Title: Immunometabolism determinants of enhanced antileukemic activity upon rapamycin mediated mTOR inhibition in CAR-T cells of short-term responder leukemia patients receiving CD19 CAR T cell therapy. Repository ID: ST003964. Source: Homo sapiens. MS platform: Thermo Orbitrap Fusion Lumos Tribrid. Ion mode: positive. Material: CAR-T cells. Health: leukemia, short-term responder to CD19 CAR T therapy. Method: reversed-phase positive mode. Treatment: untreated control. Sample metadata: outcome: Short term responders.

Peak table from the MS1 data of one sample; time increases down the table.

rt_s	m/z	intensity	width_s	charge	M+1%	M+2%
679	229.1436	5.0e5	13	-	-	-
679	228.1596	3.0e5	5	-	-	-
679	246.1701	4.7e5	9	-	-	-
680	434.2747	5.3e5	6	-	-	-
681	186.1490	3.0e5	6	-	-	-
684	216.1594	5.6e5	5	-	-	-
684	1120.3309	5.6e5	4	-	-	-
684	246.1337	5.0e5	8	-	-	-
684	229.1072	3.5e5	8	-	-	-
684	198.1488	1.1e6	4	-	-	-
684	1200.2091	5.8e5	6	-	-	-
684	1292.5334	5.5e5	3	-	-	-
684	1120.5321	4.6e5	2	-	-	-
684	1292.6094	4.2e5	3	-	-	-
684	238.1416	4.2e5	4	-	-	-
684	332.1703	3.0e5	10	-	-	-
685	1200.1373	6.3e5	3	-	-	-
685	1050.4367	3.2e5	3	-	-	-
686	282.1677	4.4e5	5	-	-	-
686	1292.6909	4.3e5	4	-	-	-
686	242.1752	1.5e6	5	1	13	-
686	142.1227	3.1e5	5	-	-	-
688	309.2274	9.8e5	7	1	22	-
688	331.2091	6.7e5	6	-	-	-
688	102.0338	5.4e5	104	-	-	-
688	1200.4208	3.4e5	5	-	-	-
688	244.1908	4.8e5	22	-	-	-
688	207.1591	3.0e5	3	-	-	-
688	1292.3798	3.0e5	6	-	-	-
689	260.1856	3.3e5	7	-	-	-
691	183.0781	3.2e5	3	-	-	-
691	139.0179	3.0e5	142	-	-	-
692	152.0165	1.1e6	5	-	-	-
693	215.1277	6.9e5	6	-	-	-
693	237.1104	4.2e5	8	-	-	-
693	233.0787	3.2e5	5	-	-	-
694	318.2276	4.6e5	15	-	-	-
695	311.1651	9.8e5	56	-	-	-
695	149.0597	2.9e5	6	-	-	-
695	144.1383	1.4e6	5	-	-	-
